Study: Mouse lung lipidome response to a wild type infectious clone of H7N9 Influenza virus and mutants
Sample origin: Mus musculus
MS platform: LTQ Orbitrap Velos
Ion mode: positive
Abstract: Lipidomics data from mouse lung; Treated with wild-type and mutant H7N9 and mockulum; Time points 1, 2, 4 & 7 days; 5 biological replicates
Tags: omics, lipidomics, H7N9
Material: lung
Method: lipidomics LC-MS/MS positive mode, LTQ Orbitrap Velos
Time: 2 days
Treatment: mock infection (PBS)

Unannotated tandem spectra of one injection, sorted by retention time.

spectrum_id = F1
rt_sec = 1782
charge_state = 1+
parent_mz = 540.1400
mass/charge  Intensity
-------------------------
283.229      7
285.080      7
299.001      4
340.383      8
381.251      4
437.247      6
459.417      5
466.557      7
476.277      7
477.427      52
480.659      9
482.392      16
484.483      6
493.541      5
494.513      14
495.342      96
496.472      5
498.059      5
507.120      34
521.677      14
522.601      72
523.273      100

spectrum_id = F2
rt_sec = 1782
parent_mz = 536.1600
mass/charge  Intensity
-------------------------
100.112      1
147.065      3
149.044      48
167.054      10
221.083      11
223.062      11
225.041      2
239.093      5
281.049      75
283.028      1
297.082      2
299.060      100
320.917      1
326.963      4
341.016      9
344.974      14
355.068      2
359.026      15
415.034      57
417.855      6
476.868      10
503.104      8

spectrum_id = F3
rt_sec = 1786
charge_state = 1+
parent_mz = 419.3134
mass/charge  Intensity
-------------------------
85.109       19
127.022      65
148.974      17
167.015      4
195.073      2
265.210      7
275.117      100
279.102      3
293.129      32
345.222      3
355.161      3
356.274      8
359.084      5
360.143      3
361.137      7
363.202      5
374.224      7
375.413      3
377.351      4
383.242      7
401.335      33
402.260      9

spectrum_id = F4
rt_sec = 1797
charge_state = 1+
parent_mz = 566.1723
mass/charge  Intensity
-------------------------
184.106      16
223.147      5
281.097      8
297.100      9
298.972      17
371.128      13
372.190      25
425.919      5
461.330      5
468.422      11
478.518      5
503.365      16
505.821      9
506.535      12
508.308      8
519.631      5
521.177      87
522.214      11
531.445      8
547.817      16
548.471      100
549.385      16

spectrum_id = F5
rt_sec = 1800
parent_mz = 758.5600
mass/charge  Intensity
-------------------------
183.966      100
221.121      4
280.985      47
281.972      5
340.992      8
342.062      3
355.043      8
415.080      5
429.072      29
430.090      4
503.020      42
504.200      13
520.372      4
551.696      3
573.567      3
617.555      3
660.632      3
698.535      3
699.573      13
713.576      3
740.588      9
741.455      3

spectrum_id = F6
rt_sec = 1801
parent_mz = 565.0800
mass/charge  Intensity
-------------------------
274.225      2
298.755      3
313.291      3
320.185      3
341.218      2
361.161      3
371.033      100
434.835      4
451.266      3
477.438      6
489.078      6
490.675      3
491.380      3
493.561      3
503.486      6
504.462      7
505.384      5
507.229      2
508.393      4
546.452      14
547.371      35
548.415      7

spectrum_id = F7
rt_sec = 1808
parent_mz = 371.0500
mass/charge  Intensity
-------------------------
110.959      3
128.987      21
146.963      17
161.040      2
195.071      22
203.117      2
237.021      2
241.080      19
253.087      2
255.216      2
259.147      59
268.979      3
287.047      2
294.971      12
310.993      11
313.196      3
325.219      4
326.283      4
328.972      93
329.937      2
353.154      23
355.055      100

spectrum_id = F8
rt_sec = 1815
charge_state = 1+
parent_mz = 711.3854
mass/charge  Intensity
-------------------------
255.115      3
411.238      4
425.507      3
426.659      3
437.223      2
495.432      2
526.478      2
549.357      2
553.607      4
587.585      5
597.515      3
611.336      3
613.495      7
623.430      4
651.180      3
653.342      100
654.007      3
655.449      3
666.485      7
680.989      4
693.540      12
694.497      3

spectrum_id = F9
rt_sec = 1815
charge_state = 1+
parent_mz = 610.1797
mass/charge  Intensity
-------------------------
100.112      1
149.044      18
167.054      3
184.073      2
221.083      26
225.041      2
239.093      12
266.997      5
268.979      1
281.049      14
285.008      32
299.060      20
326.963      1
344.975      4
355.068      100
359.022      1
400.983      12
415.034      9
418.993      7
489.047      2

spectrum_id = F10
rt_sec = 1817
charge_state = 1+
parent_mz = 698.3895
mass/charge  Intensity
-------------------------
311.314      9
313.210      13
369.187      15
417.753      12
510.749      14
513.498      17
521.498      10
557.438      17
568.428      14
574.507      37
600.623      100
611.507      19
614.126      10
617.541      24
635.652      37
638.326      13
640.412      11
641.602      18
653.411      18
654.637      19
680.614      83
681.507      52

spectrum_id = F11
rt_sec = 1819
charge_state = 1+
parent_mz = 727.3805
mass/charge  Intensity
-------------------------
397.194      5
421.213      4
449.307      6
541.607      4
542.539      5
555.466      4
579.558      6
585.545      5
586.733      4
603.517      5
607.693      18
629.599      65
654.477      37
664.667      9
667.388      11
668.853      25
669.464      100
671.624      6
682.528      5
684.615      6
709.456      38
710.669      5

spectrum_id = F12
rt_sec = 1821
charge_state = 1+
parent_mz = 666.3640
mass/charge  Intensity
-------------------------
213.162      1
215.142      3
223.050      4
243.173      1
271.204      7
279.113      9
335.175      10
433.151      6
453.120      8
509.182      41
565.245      13
621.306      100

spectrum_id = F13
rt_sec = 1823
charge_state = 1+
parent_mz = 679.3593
mass/charge  Intensity
-------------------------
184.002      9
491.733      7
517.561      6
549.530      12
562.074      9
581.381      7
585.372      6
597.390      8
605.414      25
606.377      100
615.763      13
616.579      9
619.457      13
621.356      77
623.486      7
631.367      6
633.547      6
634.481      12
643.653      6
660.747      26
661.599      59
662.588      49

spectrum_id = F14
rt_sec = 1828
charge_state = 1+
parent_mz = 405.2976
mass/charge  Intensity
-------------------------
71.068       12
113.052      12
127.128      16
141.045      36
148.936      47
247.028      100
261.047      29
265.128      14
275.043      28
279.111      9
289.014      76
293.175      15
303.289      5
307.164      8
342.225      8
345.269      7
359.364      4
360.413      4
363.164      3
369.312      5
387.268      35
388.203      7

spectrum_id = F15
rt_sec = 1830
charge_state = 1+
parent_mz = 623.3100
mass/charge  Intensity
-------------------------
147.116      10
148.119      5
189.163      2
190.166      2
223.050      2
239.045      3
240.049      2
244.996      9
245.999      2
279.113      2
295.108      3
296.111      3
321.027      4
322.031      3
377.089      7
378.092      7
379.094      2
433.151      30
434.155      54
435.157      19
566.247      2
623.313      100

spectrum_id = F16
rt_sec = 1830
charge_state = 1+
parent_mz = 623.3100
mass/charge  Intensity
-------------------------
279.125      5
295.142      5
296.147      4
321.056      5
351.236      5
352.222      8
377.159      10
378.148      11
433.237      65
434.225      100
435.215      27
454.188      7
509.290      4
510.293      18
511.273      6
566.319      23
567.293      10

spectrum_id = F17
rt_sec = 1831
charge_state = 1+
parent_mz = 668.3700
mass/charge  Intensity
-------------------------
166.823      2
216.144      4
223.051      11
224.054      9
242.063      2
271.203      3
272.207      3
279.114      10
280.115      9
281.119      4
336.179      4
433.148      7
434.155      18
435.157      13
453.117      5
454.124      10
455.125      12
509.184      4
510.184      18
511.187      34
622.308      11
623.312      100

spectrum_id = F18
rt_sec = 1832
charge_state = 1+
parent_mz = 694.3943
mass/charge  Intensity
-------------------------
463.702      6
493.264      4
508.386      4
509.501      15
547.649      4
550.550      5
551.664      25
564.479      5
579.483      6
586.570      4
609.525      5
613.586      6
621.371      100
622.413      9
631.632      14
636.331      5
637.301      4
648.908      4
649.650      6
675.854      8
676.633      13
677.601      14

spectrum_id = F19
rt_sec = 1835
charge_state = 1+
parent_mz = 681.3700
mass/charge  Intensity
-------------------------
184.161      6
273.753      5
341.342      4
393.449      4
397.282      6
432.355      4
496.257      4
519.706      4
539.798      4
566.447      6
583.469      8
599.583      5
617.593      3
621.489      31
622.372      100
624.187      7
625.392      7
635.546      9
639.345      14
646.509      4
663.639      19
673.011      3

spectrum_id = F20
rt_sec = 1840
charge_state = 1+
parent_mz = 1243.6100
mass/charge  Intensity
-------------------------
454.495      4
566.178      8
567.437      6
621.447      79
622.331      100
623.439      51
1161.467     4
1185.677     6
1221.870     7
1225.720     2
1235.491     7

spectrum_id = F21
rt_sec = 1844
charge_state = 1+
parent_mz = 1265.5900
mass/charge  Intensity
-------------------------
643.340      57
644.323      100
645.313      56
646.405      1

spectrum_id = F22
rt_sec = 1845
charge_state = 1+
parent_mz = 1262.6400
mass/charge  Intensity
-------------------------
320.208      5
588.493      24
846.707      7
856.671      7
951.382      100
952.189      87
1207.016     24

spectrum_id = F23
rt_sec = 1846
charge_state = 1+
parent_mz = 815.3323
mass/charge  Intensity
-------------------------
184.003      58
184.962      5
195.018      78
195.998      17
337.298      3
629.019      2
629.769      8
630.614      53
631.659      100
632.624      2
635.345      3
636.594      3
675.609      3
676.621      2
717.795      2
718.752      3
757.539      2
758.588      2
780.561      3
797.756      10
798.605      14
799.382      3

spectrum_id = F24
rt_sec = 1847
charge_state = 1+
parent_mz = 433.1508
mass/charge  Intensity
-------------------------
147.081      1
159.055      2
187.097      1
215.145      7
223.036      6
227.000      1
244.971      10
271.202      1
279.116      20
321.018      26
322.931      2
335.225      3
377.129      100

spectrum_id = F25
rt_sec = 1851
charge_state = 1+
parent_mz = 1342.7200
mass/charge  Intensity
-------------------------
660.367      12
674.513      8
705.450      14
706.453      27
720.423      33
721.470      88
722.481      100
723.445      8
818.783      7
883.164      7
953.934      6
990.461      8
1039.193     11
1060.329     8
1113.730     9
1198.955     11
1239.509     8
1242.830     11
1255.035     8
1284.807     14
1297.817     7
1324.019     19

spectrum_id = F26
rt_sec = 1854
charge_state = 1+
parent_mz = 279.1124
mass/charge  Intensity
-------------------------
143.085      1
149.038      3
159.045      3
167.016      2
187.028      6
192.949      5
197.096      4
199.057      2
204.964      23
213.105      2
215.097      33
221.064      3
222.993      100
223.802      3
224.951      3
243.208      2
261.101      7

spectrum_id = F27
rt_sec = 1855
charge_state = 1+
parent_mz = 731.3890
mass/charge  Intensity
-------------------------
183.981      100
184.962      10
339.312      4
365.369      5
393.395      7
465.259      4
481.230      5
527.288      4
546.502      7
589.584      4
590.465      16
621.519      12
633.638      16
643.351      4
646.401      18
665.709      5
671.626      14
672.489      4
675.308      12
686.336      6
713.512      51
714.521      6

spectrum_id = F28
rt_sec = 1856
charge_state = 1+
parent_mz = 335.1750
mass/charge  Intensity
-------------------------
159.057      2
192.946      3
197.132      2
204.975      4
213.115      6
215.067      9
223.000      21
231.185      2
243.118      40
249.085      2
253.221      2
255.204      1
269.171      2
271.185      41
277.157      10
279.072      100
279.925      2
281.116      9
283.191      1
305.141      3
317.194      2
335.174      6

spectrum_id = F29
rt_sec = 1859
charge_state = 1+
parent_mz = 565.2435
mass/charge  Intensity
-------------------------
215.173      4
241.206      3
243.116      2
271.166      11
279.085      5
335.177      19
453.151      7
509.202      100
509.870      5

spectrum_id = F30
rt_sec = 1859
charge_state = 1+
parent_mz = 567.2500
mass/charge  Intensity
-------------------------
159.079      10
215.142      19
216.145      19
217.148      8
223.050      30
224.053      21
225.054      7
271.204      17
272.207      25
273.211      25
279.113      17
280.116      26
281.118      16
335.176      8
337.182      9
378.093      15
379.095      14
454.124      16
455.126      31
510.187      16
511.188      77
567.250      100

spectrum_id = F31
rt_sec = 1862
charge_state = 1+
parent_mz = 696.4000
mass/charge  Intensity
-------------------------
436.383      7
481.538      6
482.180      14
511.485      78
522.590      7
536.442      6
572.609      12
598.637      33
609.489      10
621.452      100
622.416      42
623.445      23
633.580      15
636.525      8
637.455      9
638.491      13
651.416      49
653.317      9
654.486      11
660.679      6
678.413      70
679.502      32

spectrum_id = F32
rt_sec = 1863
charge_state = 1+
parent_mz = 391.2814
mass/charge  Intensity
-------------------------
71.089       12
113.086      32
141.116      1
148.982      96
166.969      20
233.132      2
251.034      1
261.123      22
279.112      100
279.886      2
289.216      1
335.126      1
373.333      5

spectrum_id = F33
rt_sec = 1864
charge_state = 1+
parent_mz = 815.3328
mass/charge  Intensity
-------------------------
116.967      37
120.966      2
124.999      3
129.011      1
152.992      1
184.072      100
185.076      5
195.035      98
207.996      3
210.003      1
215.267      1
296.257      1
377.923      1
453.096      2
509.169      4
624.795      1
630.547      5

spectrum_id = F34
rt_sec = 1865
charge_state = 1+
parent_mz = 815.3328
mass/charge  Intensity
-------------------------
184.022      20
185.068      2
194.962      100
207.919      2
530.322      1
627.643      3
628.812      5
629.602      62
630.580      94
631.550      3
674.534      2
716.661      4
717.767      2
727.699      4
755.371      2
756.771      2
757.788      2
778.675      1
796.672      6
797.775      7

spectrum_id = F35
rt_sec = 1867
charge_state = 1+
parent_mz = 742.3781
mass/charge  Intensity
-------------------------
115.958      4
152.078      5
184.072      51
187.216      4
211.847      4
265.310      6
266.318      4
312.955      4
335.925      6
336.276      6
369.179      13
509.163      6
510.603      4
543.188      33
559.415      6
576.397      4
599.249      85
644.528      8
655.311      100
660.286      9
684.229      26
717.922      5

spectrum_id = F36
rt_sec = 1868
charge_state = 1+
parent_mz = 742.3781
mass/charge  Intensity
-------------------------
184.106      2
385.367      2
478.435      1
557.497      2
591.968      2
599.555      7
601.637      9
641.141      2
643.583      3
644.572      4
655.398      11
660.367      3
679.475      2
682.395      6
683.520      14
684.482      8
685.339      7
697.402      100
698.412      2
707.614      3
724.438      12
725.490      5

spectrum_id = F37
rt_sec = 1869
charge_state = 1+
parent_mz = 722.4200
mass/charge  Intensity
-------------------------
100.112      100
101.115      33
102.118      2
184.072      17
185.076      2
466.113      1
509.161      2
622.305      1
623.313      5

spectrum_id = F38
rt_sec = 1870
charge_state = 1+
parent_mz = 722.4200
mass/charge  Intensity
-------------------------
184.041      14
185.125      5
359.262      5
364.256      4
537.543      12
553.529      5
579.752      8
581.584      4
598.601      5
621.568      9
622.364      25
623.380      100
624.558      8
637.379      4
659.531      11
662.351      4
664.201      8
666.578      3
677.496      9
686.453      5
704.449      34
705.571      17

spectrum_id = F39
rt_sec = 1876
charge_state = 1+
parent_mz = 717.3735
mass/charge  Intensity
-------------------------
184.221      15
197.084      9
427.253      10
483.459      13
485.271      10
532.405      13
570.373      9
576.640      28
585.511      10
598.399      9
619.638      64
654.319      17
657.614      27
658.507      22
659.547      42
660.572      22
661.368      24
671.562      12
681.532      10
699.071      29
699.685      100
700.552      25

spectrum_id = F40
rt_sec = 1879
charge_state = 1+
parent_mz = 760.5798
mass/charge  Intensity
-------------------------
183.993      100
281.053      10
281.994      3
283.062      5
341.026      2
342.973      2
355.130      3
357.089      2
429.007      3
430.133      3
431.074      8
503.025      4
504.107      8
505.117      11
575.562      39
619.684      3
662.512      2
700.488      3
703.979      2
741.779      2
742.643      8
743.741      6

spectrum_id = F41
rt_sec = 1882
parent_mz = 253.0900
mass/charge  Intensity
-------------------------
97.134       4
100.114      3
113.021      5
139.110      5
149.166      6
165.188      3
169.082      7
175.037      9
177.051      7
181.191      3
193.065      22
195.077      67
197.054      6
198.950      3
207.225      9
210.209      4
211.028      83
211.894      8
217.205      29
225.250      8
235.157      100
235.769      5

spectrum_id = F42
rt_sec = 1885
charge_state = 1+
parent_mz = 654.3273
mass/charge  Intensity
-------------------------
195.141      2
341.348      1
381.439      1
392.137      2
447.203      4
448.231      3
469.493      5
491.523      3
555.740      2
573.568      2
578.636      2
581.240      1
591.514      5
594.346      2
597.367      2
598.302      8
609.402      4
610.232      2
635.864      3
636.715      21
637.380      100
638.626      3

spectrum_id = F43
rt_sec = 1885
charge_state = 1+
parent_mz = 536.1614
mass/charge  Intensity
-------------------------
147.065      5
149.044      66
167.054      15
221.083      13
223.062      9
225.041      8
239.093      6
281.049      74
283.028      2
299.060      100
302.908      2
320.917      2
326.964      9
341.016      8
344.974      31
355.067      3
358.842      3
359.026      11
393.084      2
415.034      19
417.854      10
476.864      2

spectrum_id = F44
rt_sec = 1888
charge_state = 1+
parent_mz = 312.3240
mass/charge  Intensity
-------------------------
109.065      7
152.128      11
164.125      5
165.130      8
181.209      6
183.165      16
185.097      7
220.908      5
227.973      5
234.298      5
252.189      12
254.309      16
256.194      5
267.198      49
268.087      10
270.240      20
271.041      8
276.345      33
277.248      17
284.354      18
294.242      100
295.192      45

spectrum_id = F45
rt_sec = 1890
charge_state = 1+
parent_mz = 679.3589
mass/charge  Intensity
-------------------------
163.141      9
184.080      8
253.130      7
333.247      9
359.279      9
473.670      7
477.410      11
488.526      10
494.454      14
507.478      8
515.092      9
591.501      14
603.700      11
605.915      12
615.718      9
621.566      20
623.465      7
634.541      9
642.845      12
660.684      13
661.589      100
662.652      33

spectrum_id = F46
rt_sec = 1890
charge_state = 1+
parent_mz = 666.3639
mass/charge  Intensity
-------------------------
159.079      1
213.163      2
215.142      3
223.051      4
241.194      1
243.173      1
271.204      7
279.113      9
335.175      9
433.151      6
453.120      9
509.182      41
565.245      12
621.307      100

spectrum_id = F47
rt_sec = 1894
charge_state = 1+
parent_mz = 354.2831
mass/charge  Intensity
-------------------------
103.071      100
175.059      71
267.055      3
295.182      1
309.194      4
336.365      10
337.265      40

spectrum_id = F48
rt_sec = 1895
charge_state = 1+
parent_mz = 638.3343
mass/charge  Intensity
-------------------------
100.112      4
122.162      2
195.034      3
253.989      2
254.214      3
284.340      2
301.774      2
314.200      2
331.131      2
337.019      4
338.025      3
353.182      4
393.084      5
394.086      5
395.092      5
433.147      4
448.904      3
471.122      3
526.179      16
527.184      38
582.241      22
583.246      100

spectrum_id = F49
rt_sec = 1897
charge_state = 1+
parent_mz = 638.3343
mass/charge  Intensity
-------------------------
311.326      2
433.241      4
454.449      3
526.040      1
527.189      3
534.853      2
557.582      2
558.572      2
575.684      3
576.497      4
579.308      3
581.475      3
582.323      22
583.271      100
584.312      4
593.626      4
594.628      4
603.424      2
620.590      3
621.496      12
622.324      37
623.086      4

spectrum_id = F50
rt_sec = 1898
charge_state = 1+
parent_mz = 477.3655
mass/charge  Intensity
-------------------------
137.056      7
305.351      6
307.149      10
319.016      7
321.246      10
329.190      8
359.289      7
389.399      6
401.169      8
403.304      8
414.227      11
415.405      6
417.286      24
419.396      25
421.093      15
431.416      17
432.348      10
435.409      7
441.471      13
459.414      100
460.328      29
468.880      8

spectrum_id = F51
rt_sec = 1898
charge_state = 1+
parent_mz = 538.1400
mass/charge  Intensity
-------------------------
104.106      18
149.044      36
263.900      8
281.049      25
282.050      12
283.047      28
299.060      33
300.060      14
301.057      35
304.903      23
322.913      41
346.972      11
360.837      25
361.024      9
417.032      28
419.850      100
420.851      9
435.845      10
436.852      11
453.855      15
478.863      85
479.865      10

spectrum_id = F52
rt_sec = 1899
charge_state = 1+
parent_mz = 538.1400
mass/charge  Intensity
-------------------------
281.108      5
282.029      3
282.995      11
419.963      3
440.330      1
475.369      3
477.774      2
478.824      5
480.184      2
492.519      2
493.428      6
503.457      1
505.071      33
506.020      2
519.401      2
521.089      100
522.119      1

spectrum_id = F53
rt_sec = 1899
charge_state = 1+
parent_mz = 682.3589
mass/charge  Intensity
-------------------------
95.101       2
109.100      3
119.084      2
119.857      2
121.101      2
176.063      2
226.147      2
266.283      3
275.984      2
281.908      2
319.226      5
364.255      4
393.086      3
475.566      2
525.176      19
553.071      2
581.238      100
603.528      2
637.300      45

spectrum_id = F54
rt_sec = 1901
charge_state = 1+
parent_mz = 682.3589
mass/charge  Intensity
-------------------------
227.257      2
319.359      3
364.306      11
398.118      1
489.386      1
497.514      6
541.514      2
581.334      2
601.590      2
606.530      1
619.554      5
622.299      2
624.570      4
637.384      100
638.385      3
640.382      1
646.368      1
647.472      2
663.841      3
664.612      12
665.632      3
673.338      1

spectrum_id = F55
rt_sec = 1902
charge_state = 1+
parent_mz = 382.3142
mass/charge  Intensity
-------------------------
103.090      100
111.149      2
141.108      2
152.138      2
175.074      58
222.210      6
270.155      2
283.130      3
294.287      3
308.287      4
310.375      2
322.266      12
323.358      2
324.197      6
336.379      3
337.281      33
340.256      4
341.180      3
346.366      8
347.399      4
364.327      57
365.338      10

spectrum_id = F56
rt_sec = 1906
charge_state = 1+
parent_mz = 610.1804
mass/charge  Intensity
-------------------------
149.044      16
167.055      3
184.072      2
221.083      28
225.041      3
239.093      12
266.997      4
268.979      1
281.049      14
285.008      28
299.060      19
326.964      1
344.974      4
355.068      100
359.028      1
373.075      1
400.982      11
415.033      8
418.993      7
425.322      1
489.053      2

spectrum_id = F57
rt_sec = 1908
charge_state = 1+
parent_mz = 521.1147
mass/charge  Intensity
-------------------------
195.169      7
207.176      8
211.134      5
223.023      50
237.259      7
281.085      100
283.062      5
297.135      41
299.076      32
433.303      9
434.245      13
457.516      6
462.783      6
463.420      11
474.712      6
475.389      25
476.320      33
489.140      7
502.370      24
503.275      100
504.382      14
505.285      7

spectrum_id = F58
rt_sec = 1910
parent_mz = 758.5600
mass/charge  Intensity
-------------------------
184.007      100
280.981      51
282.022      4
341.030      6
355.033      7
395.357      3
415.063      3
429.113      26
430.104      4
502.463      3
503.124      43
504.137      6
520.464      2
573.569      8
617.558      8
660.854      2
695.283      3
698.715      4
699.592      13
740.104      5
740.739      6
741.467      3

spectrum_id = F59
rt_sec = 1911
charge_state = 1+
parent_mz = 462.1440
mass/charge  Intensity
-------------------------
123.129      1
171.098      1
341.354      1
365.253      1
377.242      1
381.312      2
383.365      1
399.184      6
401.225      1
402.251      1
404.304      2
417.274      11
419.416      1
426.393      1
427.313      2
443.352      5
445.031      100
445.903      2
453.116      2

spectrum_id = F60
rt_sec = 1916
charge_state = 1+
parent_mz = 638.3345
mass/charge  Intensity
-------------------------
100.112      1
184.072      2
239.045      1
283.260      1
295.111      1
337.022      8
338.025      4
393.084      12
394.087      10
450.148      1
469.115      3
470.118      5
525.176      13
526.180      40
581.239      14
582.242      100
